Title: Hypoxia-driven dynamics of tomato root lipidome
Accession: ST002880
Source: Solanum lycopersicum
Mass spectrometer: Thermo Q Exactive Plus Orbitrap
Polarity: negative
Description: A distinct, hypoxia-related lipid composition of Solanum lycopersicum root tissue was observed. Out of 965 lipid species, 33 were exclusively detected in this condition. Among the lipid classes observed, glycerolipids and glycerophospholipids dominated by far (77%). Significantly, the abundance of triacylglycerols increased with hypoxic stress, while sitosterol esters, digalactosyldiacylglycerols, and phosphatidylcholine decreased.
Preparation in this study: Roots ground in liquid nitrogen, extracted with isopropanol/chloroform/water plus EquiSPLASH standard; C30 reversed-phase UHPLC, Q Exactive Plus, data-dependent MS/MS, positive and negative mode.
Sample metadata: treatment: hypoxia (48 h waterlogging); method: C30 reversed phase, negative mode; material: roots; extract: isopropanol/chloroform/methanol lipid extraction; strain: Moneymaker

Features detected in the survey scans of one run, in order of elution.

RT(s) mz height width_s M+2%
154 119.923 1.4e5 173 -
154 116.931 8.8e4 26 -
155 383.187 2.8e5 30 -
155 115.880 7.7e4 19 -
155 163.921 6.2e4 45 -
157 115.960 1.2e5 27 -
157 144.928 9.6e4 27 -
157 434.240 8.1e4 45 -
157 144.979 7.5e4 27 -
158 117.918 6.3e5 34 -
158 269.212 1.6e5 22 -
158 551.211 8.1e4 32 -
160 113.023 1.5e5 16 -
160 144.916 9.2e4 6 -
160 596.209 8.9e4 32 -
162 112.980 1.1e5 24 -
163 344.093 2.6e5 22 -
165 565.278 5.9e5 34 -
165 433.236 2.4e5 56 -
165 611.268 1.6e5 35 -
165 158.981 7.9e4 30 -
166 112.988 1.1e5 27 -
170 130.928 3.2e5 18 -
170 483.273 2.5e5 35 -
170 319.231 1.1e5 38 -
170 127.039 7.1e4 13 -
170 158.968 6.8e4 42 -
171 339.200 6.2e5 38 -
171 337.206 3.0e5 14 -
171 115.925 1.2e5 8 -
173 158.982 7.9e4 18 -
174 299.096 1.7e5 21 -
174 461.164 1.1e5 22 -
174 112.988 1.0e5 86 -
176 401.200 8.6e4 24 -
178 585.305 1.5e5 21 -
178 115.914 1.1e5 10 -
179 407.244 1.1e5 22 -
179 158.968 7.2e4 29 -
181 506.161 2.0e5 26 -
182 112.981 9.6e4 43 -
184 566.347 2.8e5 29 -
184 699.381 9.7e4 32 -
186 299.259 6.1e4 22 -
187 287.904 1.1e5 75 -
189 117.918 6.3e5 22 -
189 436.120 2.1e5 14 -
189 174.925 1.2e5 110 -
189 115.878 1.2e5 54 -
189 291.197 1.1e5 24 -
189 144.865 7.8e4 57 -
190 130.928 4.2e5 18 -
190 391.122 1.2e5 10 -
192 115.924 1.6e5 68 -
192 399.127 9.7e4 21 -
192 116.931 7.9e4 76 -
194 381.232 2.0e5 14 -
194 257.212 1.3e5 38 -
194 187.926 1.1e5 130 -
195 190.921 2.2e5 160 -
195 115.961 1.2e5 24 -
195 116.924 9.3e4 37 -
197 100.925 5.8e5 13 -
197 478.294 1.9e5 29 -
198 144.928 1.1e5 65 -
200 432.297 1.3e5 26 -
202 572.384 2.3e5 29 -
202 299.202 8.2e4 17 -
202 158.967 7.0e4 6 -
203 444.125 2.5e5 19 -
203 473.283 1.7e5 25 -
206 158.892 7.2e4 30 -
206 358.109 6.3e4 24 -
208 114.933 6.2e5 87 -
208 101.940 3.3e5 118 -
208 409.236 1.9e5 30 -
208 425.258 1.4e5 8 -
208 215.846 1.1e5 59 -
209 484.332 4.9e5 13 -
209 115.915 1.5e5 40 -
209 634.268 8.7e4 8 -
209 305.897 7.8e4 35 -
211 304.899 2.3e5 56 -
211 219.070 1.7e5 13 -
211 219.184 1.3e5 21 -
211 368.281 9.4e4 21 -
211 158.968 6.6e4 14 -
213 145.926 2.3e5 311 -
213 115.914 1.5e5 17 -
213 144.917 1.1e5 10 -
214 101.923 1.7e5 247 -
214 115.879 9.7e4 11 -
214 718.430 9.4e4 11 -
214 469.284 7.7e4 13 -
214 132.915 6.6e4 19 -
214 144.866 6.4e4 19 -
216 131.034 4.1e5 16 -
216 219.164 3.2e5 17 -
216 213.910 1.7e5 46 -
216 524.300 1.2e5 17 -
216 241.913 8.9e4 48 -
216 144.979 8.0e4 44 -
216 112.998 7.2e4 10 -
216 713.397 6.7e4 11 -
217 257.909 2.8e5 32 -
217 219.281 1.8e5 17 -
217 219.189 1.3e5 17 -
217 557.358 1.2e5 19 -
217 371.886 7.2e4 22 -
217 219.208 6.4e4 13 -
217 435.252 6.1e4 22 -
219 251.041 6.1e5 16 -
219 197.807 4.2e5 6 -
219 195.810 3.5e5 6 -
219 293.870 2.8e5 14 -
219 135.894 2.3e5 18 -
219 199.804 2.3e5 6 -
219 319.817 2.2e5 6 -
219 163.896 2.1e5 13 -
219 321.814 2.1e5 8 -
219 179.891 2.0e5 17 -
219 207.836 1.6e5 6 -
219 277.875 1.5e5 14 -
219 205.839 1.5e5 6 -
219 153.868 9.2e4 6 -
219 165.894 8.0e4 8 -
219 163.839 7.9e4 6 -
219 132.899 7.7e4 21 -
219 181.889 7.7e4 16 -
219 183.897 6.7e4 30 -
219 215.868 6.5e4 10 -
219 137.891 6.5e4 21 -
219 170.832 6.4e4 11 -
219 312.769 6.0e4 6 -
221 219.067 1.4e5 10 -
221 213.918 1.4e5 30 -
221 135.901 6.4e4 10 -
221 234.820 6.4e4 10 -
224 206.883 5.9e4 25 -
225 418.876 1.5e5 36 -
225 144.916 1.2e5 25 -
225 295.867 8.2e4 21 -
225 116.923 8.1e4 30 -
225 580.362 7.6e4 29 -
225 299.777 7.5e4 13 -
225 119.931 6.7e4 35 -
227 146.930 1.3e5 67 -
227 197.856 1.3e5 27 -
227 301.904 1.0e5 52 -
227 193.931 7.5e4 46 -
227 201.849 6.1e4 46 -
228 244.849 1.3e5 40 -
230 100.925 5.3e5 27 -
230 417.876 3.6e5 38 -
230 115.915 1.6e5 22 -
230 115.961 1.1e5 10 -
232 210.916 8.9e4 52 -
238 115.915 1.4e5 35 -
238 116.924 1.3e5 14 -
238 112.998 6.1e4 14 -
240 144.928 1.0e5 24 -
241 100.925 4.8e5 27 -
241 116.931 8.0e4 90 -
243 112.989 1.0e5 11 -
246 137.023 2.5e5 10 -
246 201.113 1.6e5 6 -
246 211.097 1.6e5 6 -
246 412.112 1.2e5 21 -
246 112.980 1.2e5 35 -
246 112.988 1.2e5 44 -
246 159.102 1.1e5 13 -
246 253.144 1.1e5 10 -
246 248.960 1.0e5 22 -
246 188.100 7.4e4 30 -
246 309.171 7.3e4 8 -
246 112.946 6.9e4 14 -
246 130.050 6.5e4 16 -
247 339.233 3.5e5 13 -
247 115.879 1.0e5 14 -
247 158.910 9.2e4 13 -
247 396.141 7.3e4 18 -
247 423.252 6.6e4 48 -
249 159.982 6.3e4 32 -
251 118.925 6.4e5 16 -
251 339.218 1.5e5 11 -
251 552.113 1.3e5 8 -
252 438.135 6.1e5 25 7
252 393.138 5.4e5 24 -
252 158.968 1.9e5 21 -
252 113.023 1.5e5 25 -
252 115.960 1.2e5 68 -
254 406.146 1.4e5 24 -
254 114.989 9.7e4 128 -
257 424.146 1.8e5 24 13
257 112.981 1.2e5 14 -
257 112.945 8.9e4 25 -
257 144.959 8.0e4 61 -
259 323.223 3.1e5 22 -
259 158.968 2.0e5 22 -
259 115.915 1.5e5 11 -
259 158.908 1.1e5 24 -
260 536.118 3.3e5 22 15
260 160.978 3.3e5 29 -
260 420.146 1.8e5 24 -
260 375.148 1.7e5 22 -
260 654.360 1.4e5 13 20
260 158.969 1.3e5 22 -
262 317.234 2.2e5 13 -
262 158.981 2.0e5 30 -
262 158.980 1.6e5 26 -
262 370.145 1.4e5 24 -
262 159.039 1.2e5 37 -
262 193.931 9.1e4 57 -
262 383.260 8.0e4 27 -
262 280.898 6.6e4 32 -
262 197.081 6.0e4 16 -
263 112.998 5.9e4 13 -
265 158.910 7.4e4 13 -
268 100.925 4.9e5 13 -
268 115.879 1.0e5 14 -
268 144.916 1.0e5 14 -
268 144.866 6.3e4 13 -
270 114.933 6.2e5 31 -
270 130.928 4.2e5 86 -
270 115.915 1.6e5 11 -
270 116.924 1.1e5 47 -
270 112.980 1.1e5 26 -
270 119.931 6.4e4 22 -
270 159.041 6.1e4 13 -
271 144.928 9.3e4 25 -
275 148.938 1.0e5 14 -
276 446.141 4.4e5 22 -
276 737.397 2.6e5 16 -
276 115.915 1.6e5 60 -
278 100.925 5.2e5 11 -
278 372.125 3.7e5 21 -
278 327.127 2.1e5 22 -
279 560.118 8.0e4 20 -
279 116.886 6.1e4 30 -
281 447.143 1.5e5 23 -
281 115.878 1.2e5 23 -
281 112.981 8.8e4 28 -
282 195.931 6.2e4 111 -
284 401.143 2.1e5 23 -
285 112.988 9.8e4 25 -
287 297.244 1.6e5 34 -
287 347.223 9.1e4 22 -
288 100.925 5.7e5 8 -
288 562.974 6.3e4 38 -
288 112.998 5.9e4 9 -
292 949.584 1.0e5 15 -
293 144.928 1.2e5 32 -
293 116.931 9.1e4 63 -
293 132.927 5.9e4 54 -
295 568.362 3.1e5 30 -
295 115.961 1.1e5 33 -
295 144.916 1.1e5 47 -
298 301.904 1.1e5 49 -
298 116.924 1.1e5 11 -
298 144.865 7.7e4 25 -
298 241.913 6.4e4 23 -
299 213.918 8.2e4 21 -
299 193.931 8.0e4 82 -
301 398.140 1.9e5 21 -
301 353.143 1.3e5 14 -
301 112.988 9.2e4 19 -
303 173.925 3.7e5 52 -
305 257.909 1.7e5 28 -
305 415.882 7.8e4 28 -
307 417.876 3.4e5 50 -
307 418.876 1.6e5 29 -
307 244.849 1.2e5 30 -
307 144.928 1.1e5 29 -
307 116.923 1.0e5 43 -
307 299.776 6.2e4 34 -
308 480.310 4.8e5 16 -
308 200.851 2.7e5 49 -
308 285.244 2.5e5 13 -
308 304.899 2.3e5 50 -
309 287.904 9.1e4 49 -
309 191.919 7.1e4 13 -
309 563.336 6.4e4 41 -
311 144.980 7.6e4 19 -
311 163.921 6.0e4 54 -
312 386.141 3.6e5 12 -
312 148.938 1.3e5 153 -
312 490.786 6.3e4 24 -
314 115.880 8.0e4 15 -
315 448.156 1.7e5 9 -
317 112.946 1.0e5 13 -
317 112.981 9.5e4 18 -
317 144.866 6.2e4 15 -
319 159.982 6.7e4 65 -
320 130.928 4.7e5 41 -
320 482.958 1.2e5 22 -
320 471.333 9.3e4 23 -
320 484.955 8.6e4 17 -
320 494.976 6.3e4 22 -
322 779.408 3.8e5 11 -
322 893.386 1.9e5 10 -
322 115.878 1.8e5 35 -
322 414.127 1.5e5 19 -
322 159.042 1.4e5 21 -
322 115.961 1.0e5 21 -
322 540.135 9.9e4 22 -
322 116.887 7.3e4 15 -
322 132.928 7.2e4 38 -
322 516.918 6.5e4 27 -
323 496.973 1.2e5 22 -
323 188.887 1.1e5 24 -
323 294.950 8.1e4 24 -
323 195.033 6.2e4 62 -
325 190.888 1.1e5 24 -
325 217.854 1.1e5 86 -
325 530.934 7.5e4 25 -
327 100.925 6.2e5 27 -
327 341.143 4.1e5 14 -
327 403.159 2.2e5 16 -
327 340.236 1.6e5 25 -
327 949.584 9.9e4 19 -
327 100.945 7.9e4 21 -
327 307.904 7.8e4 25 -
327 241.217 7.4e4 10 -
328 256.906 3.8e5 255 -
328 117.924 2.8e5 258 -
328 265.145 1.5e5 14 -
328 194.035 1.3e5 311 -
328 342.208 9.5e4 22 -
328 463.012 7.3e4 16 -
330 158.967 3.5e5 19 -
330 429.195 2.0e5 16 -
330 115.915 1.9e5 50 -
330 498.970 1.1e5 27 -
330 184.889 8.9e4 21 -
330 102.936 7.2e4 35 -
331 349.242 4.3e5 10 -
331 198.864 2.4e5 29 -
331 220.877 1.7e5 21 -
331 216.879 1.5e5 21 -
331 375.276 1.4e5 11 -
331 160.990 1.3e5 31 -
331 415.224 1.2e5 25 -
331 202.857 1.2e5 24 -
331 408.335 1.1e5 13 -
331 428.187 1.1e5 21 -
331 218.878 9.7e4 21 -
331 115.941 9.0e4 43 -
331 144.915 7.7e4 22 -
331 201.940 6.0e4 32 -
333 339.233 6.1e5 25 -
333 136.890 5.5e5 22 -
333 222.878 2.8e5 22 -
333 135.894 2.5e5 21 -
333 144.959 2.0e5 22 -
333 128.927 1.8e5 26 -
333 219.878 1.8e5 19 -
333 261.914 1.5e5 25 -
333 146.938 1.2e5 68 -
333 224.880 1.2e5 21 -
333 591.262 1.2e5 19 -
333 457.114 1.0e5 18 -
333 451.115 9.4e4 8 -
333 462.255 9.3e4 8 -
333 576.093 8.2e4 19 -
333 332.827 8.0e4 22 -
333 137.891 7.7e4 24 -
333 532.931 7.7e4 21 -
333 536.139 7.5e4 21 -
333 311.169 6.9e4 19 -
333 456.115 6.5e4 11 -
333 192.890 6.4e4 14 -
333 119.933 6.4e4 31 -
333 195.924 5.9e4 13 -
333 186.887 5.9e4 22 -
333 100.936 5.9e4 24 -
333 325.185 5.9e4 18 -
334 658.391 6.2e5 8 21
334 158.968 4.4e5 21 -
334 158.969 4.3e5 8 -
334 216.853 4.0e5 422 -
334 395.153 3.1e5 21 -
334 102.931 3.0e5 24 -
334 158.908 2.7e5 22 -
334 260.899 2.6e5 25 -
334 422.162 2.5e5 22 -
334 115.915 2.2e5 27 -
334 427.164 2.1e5 21 38
334 118.935 2.1e5 331 -
334 559.473 2.1e5 8 -
334 665.358 2.1e5 8 -
334 383.260 2.0e5 22 -
334 101.923 1.8e5 105 -
334 221.878 1.3e5 19 -
334 116.931 1.3e5 41 -
334 577.091 1.3e5 19 -
334 455.113 1.1e5 13 -
334 115.039 1.0e5 240 -
334 454.114 9.9e4 14 -
334 100.929 9.2e4 14 -
334 280.898 8.4e4 22 -
